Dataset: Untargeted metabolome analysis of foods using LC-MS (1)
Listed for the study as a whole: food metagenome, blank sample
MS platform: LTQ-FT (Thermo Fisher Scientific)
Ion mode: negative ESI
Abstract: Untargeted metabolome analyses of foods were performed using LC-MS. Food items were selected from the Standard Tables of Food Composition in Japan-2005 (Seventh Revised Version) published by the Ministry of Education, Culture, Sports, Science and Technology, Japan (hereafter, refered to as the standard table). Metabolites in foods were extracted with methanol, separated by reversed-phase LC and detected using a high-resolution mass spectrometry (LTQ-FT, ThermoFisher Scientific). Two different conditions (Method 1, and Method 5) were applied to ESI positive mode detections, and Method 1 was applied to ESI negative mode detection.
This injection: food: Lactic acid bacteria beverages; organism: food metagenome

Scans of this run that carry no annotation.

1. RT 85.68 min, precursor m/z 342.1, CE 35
112.9(40)|132.1(10)|132.7(15)|134.9(11)|144.0(12)|149.1(12)|162.3(13)|179.0(144)|180.1(92)|185.2(41)|200.0(15)|205.9(10)|208.9(14)|223.9(19)|267.4(29)|269.3(17)|270.2(16)|280.2(16)|286.2(15)|295.3(12)|297.5(190)|298.6(29)|305.1(24)|306.1(11)|307.3(31)|313.2(42)|323.3(999)|324.3(327)|325.3(169)|326.5(20)

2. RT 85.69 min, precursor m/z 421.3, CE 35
138.7(76)|153.1(28)|155.0(27)|171.2(39)|189.0(41)|199.0(50)|238.3(27)|242.8(24)|265.9(46)|281.4(68)|283.3(70)|293.3(37)|294.2(25)|303.4(27)|307.5(33)|311.2(24)|318.0(28)|325.4(292)|333.4(50)|341.5(97)|343.3(53)|349.4(106)|357.4(475)|359.4(40)|360.1(99)|363.6(30)|375.1(218)|376.9(71)|377.5(110)|385.2(32)|386.3(216)|393.3(73)|394.3(44)|403.3(999)|404.2(23)|405.2(70)

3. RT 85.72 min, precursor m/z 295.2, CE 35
85.0(10)|112.9(19)|114.8(11)|127.0(23)|142.9(19)|161.0(22)|171.1(46)|174.9(11)|185.1(999)|199.0(13)|237.2(22)|247.3(17)|251.3(59)|267.2(12)|277.3(956)|279.2(29)

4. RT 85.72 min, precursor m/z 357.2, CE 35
171.3(10)|185.1(23)|201.1(17)|213.3(21)|215.2(22)|217.0(25)|227.2(19)|229.3(18)|243.2(13)|257.2(13)|268.4(10)|271.2(17)|273.2(26)|285.2(49)|297.4(52)|299.2(32)|313.2(44)|315.2(24)|321.2(17)|323.4(115)|325.5(11)|339.4(999)|341.3(155)

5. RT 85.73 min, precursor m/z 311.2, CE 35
97.1(12)|125.2(16)|169.3(36)|170.0(44)|183.0(999)|184.0(157)|184.9(28)|197.0(113)|198.0(21)|199.2(14)|211.0(25)|211.9(15)|221.3(35)|225.1(12)|226.2(15)|237.4(18)|239.0(32)|243.3(47)|247.1(64)|249.3(307)|253.4(26)|255.0(20)|267.3(252)|269.1(12)|272.9(19)|275.0(50)|281.1(12)|283.3(19)|293.2(564)|294.2(11)|295.1(30)|311.2(141)

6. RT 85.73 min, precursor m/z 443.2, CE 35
145.1(55)|161.0(42)|201.0(73)|203.9(65)|209.6(100)|212.9(70)|216.7(60)|234.7(86)|238.0(103)|277.5(392)|281.5(118)|283.4(99)|297.4(91)|325.6(85)|327.6(92)|335.4(265)|337.7(150)|339.5(50)|353.3(818)|355.2(213)|366.9(119)|371.3(58)|375.0(89)|381.2(231)|382.4(49)|387.4(836)|389.5(108)|396.5(347)|397.4(360)|399.0(388)|401.6(198)|405.3(258)|407.5(457)|408.3(70)|425.3(999)|441.2(86)

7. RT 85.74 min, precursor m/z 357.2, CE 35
273.3(14)|291.6(13)|299.3(12)|313.2(14)|315.3(19)|323.2(17)|341.3(999)|343.1(61)

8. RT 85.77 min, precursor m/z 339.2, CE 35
130.2(11)|171.0(12)|183.0(250)|184.0(24)|189.1(10)|197.1(38)|225.2(18)|235.1(13)|239.2(26)|255.4(22)|267.1(13)|275.1(16)|282.2(16)|285.1(20)|293.3(22)|295.4(96)|309.2(14)|311.4(16)|321.2(999)|322.3(21)|323.3(164)|339.4(34)

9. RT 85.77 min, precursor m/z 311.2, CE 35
128.9(15)|141.0(25)|142.9(14)|157.1(12)|169.9(69)|183.1(999)|184.1(169)|185.1(20)|192.2(15)|195.1(10)|197.0(111)|198.0(113)|199.2(28)|211.0(12)|212.2(34)|225.2(11)|226.2(24)|227.2(30)|231.2(13)|239.3(55)|242.9(31)|247.2(26)|249.2(298)|251.2(24)|255.5(25)|267.3(161)|274.2(40)|275.1(34)|282.9(28)|283.5(36)|291.3(10)|293.3(813)|295.1(23)|297.1(10)|311.4(196)

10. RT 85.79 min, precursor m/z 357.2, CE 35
295.3(15)|301.1(11)|313.2(20)|315.3(55)|323.0(23)|341.3(999)|342.4(19)|343.2(35)

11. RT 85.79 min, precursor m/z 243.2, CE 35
72.8(29)|84.9(43)|98.9(54)|109.0(50)|131.0(94)|135.0(43)|139.2(57)|151.8(49)|155.0(413)|159.1(117)|169.4(39)|172.8(100)|177.0(52)|178.9(79)|180.6(39)|181.3(381)|182.0(56)|182.9(100)|197.1(688)|199.2(394)|207.1(303)|210.8(39)|212.8(39)|220.7(97)|223.1(49)|225.1(999)|225.9(354)|227.2(899)|228.6(102)

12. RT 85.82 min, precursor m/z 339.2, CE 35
170.2(36)|183.1(283)|184.0(26)|197.0(22)|198.2(19)|212.1(14)|237.4(15)|243.5(19)|249.0(13)|254.5(11)|267.2(16)|271.2(40)|275.4(28)|293.1(10)|295.2(74)|296.5(15)|302.9(15)|321.3(999)|323.2(156)|339.1(15)

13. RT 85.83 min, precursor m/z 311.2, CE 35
114.8(14)|124.9(11)|138.2(12)|170.1(28)|183.1(999)|184.1(172)|185.1(38)|197.2(140)|198.2(33)|203.0(11)|210.9(20)|212.2(20)|223.2(14)|225.3(41)|226.2(19)|239.2(60)|240.2(39)|241.2(24)|243.2(38)|247.1(97)|248.2(15)|249.2(263)|253.2(13)|254.1(25)|265.3(46)|267.2(114)|268.2(30)|269.3(16)|271.5(17)|275.0(48)|281.4(17)|283.3(35)|293.2(635)|294.1(12)|295.4(31)|311.1(205)

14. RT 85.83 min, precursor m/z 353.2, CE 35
169.0(14)|183.0(79)|184.6(11)|197.0(11)|209.1(11)|213.4(15)|241.3(30)|243.2(14)|253.4(18)|259.3(184)|267.0(15)|285.0(28)|291.4(36)|293.1(11)|295.3(13)|307.2(29)|309.3(73)|315.2(18)|317.3(41)|325.2(17)|335.3(999)|336.2(28)|337.3(183)|338.4(19)|344.4(12)

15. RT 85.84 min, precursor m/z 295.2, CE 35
170.1(13)|171.0(20)|183.1(129)|184.0(19)|185.1(999)|186.2(274)|211.1(17)|230.9(12)|233.3(15)|251.2(15)|252.3(36)|260.0(14)|268.3(14)|277.2(677)|278.3(498)|281.1(25)

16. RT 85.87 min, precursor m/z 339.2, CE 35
119.1(16)|170.0(12)|170.9(12)|183.0(277)|184.1(12)|197.1(40)|198.1(25)|199.0(11)|211.0(21)|239.4(12)|245.4(17)|249.0(11)|253.1(15)|269.2(22)|271.3(24)|275.3(38)|293.1(37)|295.3(49)|303.1(22)|309.1(54)|321.2(999)|323.2(193)|339.1(19)

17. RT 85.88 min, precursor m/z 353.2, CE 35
182.9(21)|183.8(14)|212.0(13)|223.4(12)|241.3(28)|253.3(10)|257.2(19)|259.3(155)|270.9(11)|293.4(11)|307.0(20)|309.4(31)|311.3(11)|316.0(15)|317.1(47)|318.0(15)|335.4(999)|336.3(15)|337.3(197)|338.5(34)

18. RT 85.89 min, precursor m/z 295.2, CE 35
171.1(28)|172.2(13)|183.1(124)|185.1(999)|186.1(326)|233.1(19)|251.4(24)|252.2(19)|259.6(27)|277.2(645)|278.3(585)|280.1(21)

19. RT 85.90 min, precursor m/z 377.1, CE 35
142.8(20)|161.0(59)|215.1(79)|255.3(20)|277.3(11)|280.9(12)|281.5(12)|285.4(100)|291.0(19)|292.8(16)|304.2(13)|304.9(15)|307.0(40)|317.2(65)|323.0(11)|331.4(35)|332.5(40)|333.3(15)|334.4(20)|341.1(999)|343.4(54)|344.3(60)|345.4(16)|349.7(15)|358.4(82)|359.1(153)|359.8(39)|360.6(25)|361.9(33)

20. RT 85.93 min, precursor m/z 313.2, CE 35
93.0(18)|129.1(11)|157.1(19)|183.1(77)|185.0(64)|197.2(255)|199.1(167)|205.2(17)|211.1(40)|213.4(24)|215.2(12)|216.9(19)|219.3(30)|227.0(12)|235.1(24)|239.4(26)|241.2(22)|241.9(12)|247.3(26)|249.2(57)|251.3(257)|253.2(106)|254.4(44)|255.3(53)|265.2(25)|267.2(81)|268.4(40)|269.3(238)|271.0(55)|272.1(12)|277.2(28)|295.2(999)|296.1(12)|297.3(100)|297.9(27)|313.6(20)

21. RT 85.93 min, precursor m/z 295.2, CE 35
155.1(14)|183.0(142)|184.1(45)|185.1(999)|186.1(321)|197.0(11)|198.1(29)|200.3(11)|225.5(28)|233.1(26)|251.4(18)|252.3(15)|259.9(21)|261.2(14)|267.6(14)|277.3(639)|278.2(603)|279.2(19)

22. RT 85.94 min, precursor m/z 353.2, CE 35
147.2(11)|166.9(24)|183.1(20)|185.0(13)|225.1(21)|227.3(25)|239.0(17)|241.2(26)|243.1(12)|258.3(13)|259.3(117)|281.1(23)|283.4(13)|285.3(23)|291.3(47)|296.7(16)|297.3(25)|305.0(18)|307.1(50)|309.3(32)|312.4(20)|316.9(11)|325.3(22)|335.2(999)|336.3(35)|337.2(154)

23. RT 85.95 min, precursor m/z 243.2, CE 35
70.9(32)|93.1(161)|100.7(41)|125.1(55)|126.9(215)|130.9(55)|141.2(66)|149.1(95)|152.9(78)|155.2(132)|171.3(44)|173.3(91)|181.1(188)|183.3(146)|185.0(42)|197.2(706)|199.1(295)|200.1(41)|201.2(30)|201.9(32)|207.1(78)|211.3(72)|215.4(130)|225.2(999)|225.8(263)|227.0(305)|239.1(105)

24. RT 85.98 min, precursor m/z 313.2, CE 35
181.1(17)|183.3(57)|184.0(32)|185.0(41)|197.3(177)|199.3(118)|205.1(14)|211.2(63)|213.2(21)|219.0(12)|228.2(13)|228.9(10)|233.2(12)|235.4(11)|240.4(11)|241.4(50)|243.4(11)|245.1(25)|249.2(47)|251.3(253)|253.3(154)|255.8(18)|263.3(12)|265.5(12)|267.2(142)|269.3(173)|271.1(10)|275.1(26)|277.2(51)|293.3(54)|295.3(999)|297.2(44)|298.2(10)|313.4(32)

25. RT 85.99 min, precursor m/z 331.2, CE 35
109.1(21)|110.9(15)|170.7(39)|177.0(20)|183.3(38)|185.3(54)|187.0(16)|201.1(17)|205.2(11)|211.0(15)|219.1(14)|224.2(42)|233.1(16)|241.0(39)|243.2(29)|246.9(43)|251.2(55)|253.2(44)|260.0(16)|262.8(32)|267.2(19)|269.3(88)|275.0(19)|285.3(64)|286.3(17)|287.1(21)|290.1(30)|295.3(306)|303.2(55)|309.1(115)|310.9(15)|311.6(20)|312.5(122)|313.3(999)

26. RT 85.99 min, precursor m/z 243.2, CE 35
100.8(16)|137.1(50)|144.8(88)|151.0(42)|153.1(25)|155.2(235)|161.3(27)|163.0(45)|167.1(52)|177.2(69)|181.2(73)|183.3(100)|185.1(90)|197.2(438)|198.2(77)|199.2(371)|200.0(93)|201.2(116)|202.9(95)|205.6(96)|206.8(139)|207.4(35)|211.6(58)|215.1(73)|215.8(64)|225.0(999)|226.1(88)|227.0(196)|228.4(23)

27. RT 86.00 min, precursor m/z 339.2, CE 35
143.2(14)|166.9(12)|169.7(25)|183.0(234)|184.0(45)|197.1(27)|225.0(17)|231.1(32)|237.0(11)|239.0(21)|241.3(11)|271.4(25)|279.3(16)|283.1(11)|293.3(12)|295.1(99)|295.8(13)|311.3(22)|321.3(999)|322.1(17)|323.4(225)|339.5(36)

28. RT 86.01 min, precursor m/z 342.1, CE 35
102.0(48)|113.1(80)|118.5(46)|119.1(43)|120.0(13)|132.1(29)|143.2(65)|144.0(25)|160.8(65)|171.3(13)|179.0(125)|179.9(43)|185.1(52)|199.3(37)|212.9(14)|227.0(20)|243.0(58)|247.3(27)|259.2(31)|261.4(32)|270.2(17)|279.2(18)|280.5(28)|284.4(15)|287.5(14)|293.2(16)|297.4(133)|298.5(100)|302.2(15)|305.7(67)|307.4(21)|314.6(28)|323.3(999)|324.3(319)|325.3(220)|326.1(33)

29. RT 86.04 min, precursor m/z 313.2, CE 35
109.1(19)|183.1(82)|184.1(29)|185.0(56)|195.0(25)|197.2(172)|199.1(133)|207.2(15)|213.3(29)|233.4(10)|235.5(14)|239.2(11)|241.2(14)|242.1(32)|249.3(44)|251.3(336)|253.4(102)|265.2(52)|267.3(83)|269.2(152)|270.4(52)|271.1(28)|277.1(96)|277.8(11)|283.2(14)|285.1(29)|293.2(42)|295.2(999)|296.5(14)|297.4(22)|313.6(18)

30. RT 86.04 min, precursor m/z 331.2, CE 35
116.6(31)|188.4(13)|207.3(30)|229.2(15)|233.3(29)|239.5(23)|251.3(93)|253.3(32)|257.2(43)|258.3(16)|259.3(27)|285.1(70)|287.0(94)|288.2(17)|293.1(15)|295.1(138)|301.2(11)|302.3(13)|303.3(48)|311.3(40)|313.3(999)|317.0(16)

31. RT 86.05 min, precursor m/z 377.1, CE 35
149.3(32)|161.0(77)|173.2(25)|203.5(14)|207.0(34)|215.1(153)|221.1(13)|225.2(17)|245.2(16)|251.3(20)|255.5(25)|275.5(17)|279.4(20)|281.1(23)|285.4(33)|292.5(36)|305.3(28)|306.4(29)|309.3(20)|313.1(21)|325.5(36)|331.0(20)|332.2(47)|333.5(61)|341.2(999)|342.1(21)|343.5(36)|344.3(144)|345.4(50)|357.2(29)|358.7(34)|359.4(141)|360.0(17)

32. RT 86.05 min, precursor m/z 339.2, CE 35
154.8(10)|170.1(23)|182.9(346)|184.1(31)|193.3(29)|198.1(17)|211.1(11)|239.2(13)|240.2(18)|253.2(12)|259.3(11)|261.3(13)|271.4(24)|275.2(16)|275.9(10)|285.0(13)|293.2(11)|295.2(113)|311.3(13)|321.3(999)|323.4(176)|339.3(16)

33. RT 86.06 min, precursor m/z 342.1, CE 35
100.9(23)|112.9(21)|113.8(25)|119.0(30)|120.0(24)|125.1(16)|142.2(35)|143.0(54)|143.9(26)|161.0(22)|178.9(122)|180.0(136)|184.2(13)|185.0(20)|186.0(27)|199.0(140)|200.0(38)|227.2(19)|228.0(14)|256.0(30)|267.6(14)|279.0(42)|286.2(27)|297.3(119)|298.2(52)|305.5(23)|306.2(23)|309.2(40)|311.3(14)|314.4(20)|323.3(999)|324.3(328)|325.3(232)|326.5(27)|327.2(13)|337.0(14)

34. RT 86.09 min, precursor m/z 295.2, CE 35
109.0(16)|112.9(12)|161.0(26)|171.0(11)|185.1(997)|197.1(14)|199.2(15)|221.3(15)|223.3(12)|231.0(10)|233.3(12)|235.2(13)|237.1(44)|249.0(11)|251.2(25)|253.3(17)|267.2(35)|275.5(15)|277.3(999)|279.2(27)

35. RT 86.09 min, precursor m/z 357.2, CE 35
170.9(21)|187.0(12)|199.0(22)|201.2(19)|215.2(20)|227.2(16)|229.2(29)|231.1(17)|243.3(19)|245.3(13)|263.1(24)|271.2(44)|277.0(19)|285.4(14)|287.0(16)|297.2(26)|299.3(17)|311.5(19)|313.0(25)|315.3(24)|321.5(12)|323.3(143)|339.2(999)|340.2(15)|341.3(169)

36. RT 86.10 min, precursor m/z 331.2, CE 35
115.1(19)|135.0(22)|143.2(13)|162.0(19)|173.0(16)|181.2(15)|183.2(39)|187.1(21)|188.5(11)|191.2(19)|197.1(25)|233.2(20)|234.9(61)|246.8(45)|251.5(60)|253.5(13)|259.3(41)|261.3(12)|267.4(43)|268.1(18)|269.3(163)|271.4(42)|272.8(14)|285.1(33)|287.2(193)|295.3(151)|299.1(23)|301.0(13)|311.4(33)|312.8(70)|313.4(999)|316.4(11)

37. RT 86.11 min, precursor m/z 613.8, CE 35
159.8(107)|231.1(289)|237.1(127)|272.2(302)|296.9(81)|341.2(344)|354.8(503)|356.6(185)|380.3(135)|387.3(205)|397.7(250)|421.4(113)|445.3(141)|453.3(87)|475.2(68)|485.5(113)|502.5(341)|509.5(48)|515.1(171)|529.0(341)|546.3(348)|553.8(459)|559.7(61)|567.1(319)|567.8(515)|569.4(479)|570.3(160)|577.1(698)|578.0(241)|584.3(191)|586.7(164)|594.2(419)|595.4(999)|598.3(389)

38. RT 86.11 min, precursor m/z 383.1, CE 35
158.9(21)|161.0(22)|179.2(10)|185.1(14)|189.2(11)|207.3(17)|225.9(15)|227.0(59)|233.2(22)|237.2(29)|255.4(12)|263.1(25)|287.1(40)|294.5(35)|297.2(31)|299.4(45)|303.3(53)|309.2(21)|315.2(33)|320.5(32)|321.2(182)|323.1(366)|325.3(72)|331.5(20)|337.2(40)|338.9(84)|339.6(91)|341.2(999)|347.3(57)|348.0(27)|353.6(24)|361.9(31)|363.3(24)|364.4(25)|365.3(238)|366.2(32)

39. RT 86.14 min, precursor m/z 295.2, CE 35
96.8(15)|113.0(21)|157.0(11)|161.0(22)|171.0(17)|185.2(886)|197.2(54)|211.1(13)|225.4(15)|231.5(17)|237.2(10)|249.3(14)|251.3(125)|253.2(26)|259.8(66)|267.3(16)|277.2(999)|279.1(34)

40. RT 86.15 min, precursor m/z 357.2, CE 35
171.1(31)|185.2(37)|187.1(25)|199.2(26)|201.2(19)|215.1(28)|229.2(13)|240.9(13)|243.2(20)|255.2(26)|257.2(11)|263.1(18)|269.3(20)|271.3(48)|283.3(17)|285.4(14)|297.4(40)|299.4(45)|301.2(24)|310.8(21)|311.5(12)|313.2(21)|314.0(21)|321.2(40)|323.3(123)|325.2(10)|338.1(16)|339.3(999)|341.4(160)
